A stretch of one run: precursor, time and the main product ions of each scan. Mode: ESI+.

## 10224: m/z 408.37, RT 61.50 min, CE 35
390.64; 100
408.70; 28

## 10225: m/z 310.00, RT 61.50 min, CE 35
247.79; 30
275.74; 60
281.85; 91
282.79; 20
288.34; 60
292.27; 100
293.09; 15

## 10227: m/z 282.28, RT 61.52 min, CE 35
281.87; 100

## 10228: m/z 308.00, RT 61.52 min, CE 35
248.73; 53
272.22; 27
289.18; 34
290.08; 100
290.73; 21
298.75; 42

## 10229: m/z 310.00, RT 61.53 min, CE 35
266.99; 6
267.71; 18
281.75; 19
291.91; 65
292.76; 100

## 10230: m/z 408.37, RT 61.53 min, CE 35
390.61; 100
408.72; 30

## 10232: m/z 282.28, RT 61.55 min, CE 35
281.81; 100
282.73; 4

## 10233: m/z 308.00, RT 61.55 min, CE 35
125.95; 20
255.87; 91
267.01; 65
288.94; 27
289.73; 100

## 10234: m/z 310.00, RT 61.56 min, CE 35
232.00; 13
251.74; 100
265.76; 8
288.70; 48
289.84; 36
292.79; 40
306.90; 7

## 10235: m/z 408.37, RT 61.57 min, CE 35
390.12; 9
390.75; 100
408.70; 41

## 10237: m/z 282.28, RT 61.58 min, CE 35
281.76; 100
282.69; 3

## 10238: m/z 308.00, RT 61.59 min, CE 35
261.09; 82
272.73; 100
281.80; 40
287.26; 48
290.09; 56

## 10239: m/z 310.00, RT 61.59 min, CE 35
171.94; 67
264.75; 18
281.72; 11
283.82; 7
288.93; 27
291.88; 71
292.79; 100
294.69; 14

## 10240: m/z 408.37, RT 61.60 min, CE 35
238.79; 1
390.13; 12
390.78; 100

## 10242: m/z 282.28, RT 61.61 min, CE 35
281.79; 100
282.63; 3

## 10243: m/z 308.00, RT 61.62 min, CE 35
177.97; 34
205.88; 18
276.86; 50
287.16; 100

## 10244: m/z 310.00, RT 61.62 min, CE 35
251.88; 58
265.79; 10
289.98; 34
290.98; 19
291.91; 100
300.28; 70

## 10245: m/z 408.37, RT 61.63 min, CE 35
390.60; 100
408.66; 45

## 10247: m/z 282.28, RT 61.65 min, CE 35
281.77; 100
282.73; 6

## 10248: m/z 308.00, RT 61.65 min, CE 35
247.79; 25
261.06; 24
266.89; 16
281.74; 44
289.69; 14
298.99; 100

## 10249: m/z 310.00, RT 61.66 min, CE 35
291.10; 20
291.90; 100

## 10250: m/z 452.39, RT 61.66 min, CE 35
238.82; 3
434.65; 100

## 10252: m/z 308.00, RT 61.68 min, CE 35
212.77; 36
281.83; 21
289.98; 94
290.92; 58
298.78; 100

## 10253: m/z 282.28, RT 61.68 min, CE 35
281.83; 100
282.71; 5

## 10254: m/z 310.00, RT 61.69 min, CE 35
221.04; 30
281.74; 73
292.79; 100

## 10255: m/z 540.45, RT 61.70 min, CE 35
326.89; 12
491.01; 1
509.19; 1
522.22; 6
522.83; 28
523.75; 1
525.06; 1
534.56; 100
536.56; 2
540.77; 3

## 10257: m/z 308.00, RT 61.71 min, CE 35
235.02; 75
278.81; 46
280.73; 87
281.70; 13
290.78; 100

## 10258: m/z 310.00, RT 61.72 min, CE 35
197.90; 1
281.89; 1
286.27; 1
288.92; 1
291.93; 1
292.89; 1
309.60; 100

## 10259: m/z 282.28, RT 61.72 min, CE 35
281.76; 100

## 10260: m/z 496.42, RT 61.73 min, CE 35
282.83; 16
478.05; 11
478.72; 100
479.85; 9
496.75; 14

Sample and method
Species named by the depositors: Solanum lycopersicum
MS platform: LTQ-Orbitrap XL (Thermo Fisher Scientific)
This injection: tissue: fruit; organism: Solanum lycopersicum; ecotype: Micro-Tom
Dataset: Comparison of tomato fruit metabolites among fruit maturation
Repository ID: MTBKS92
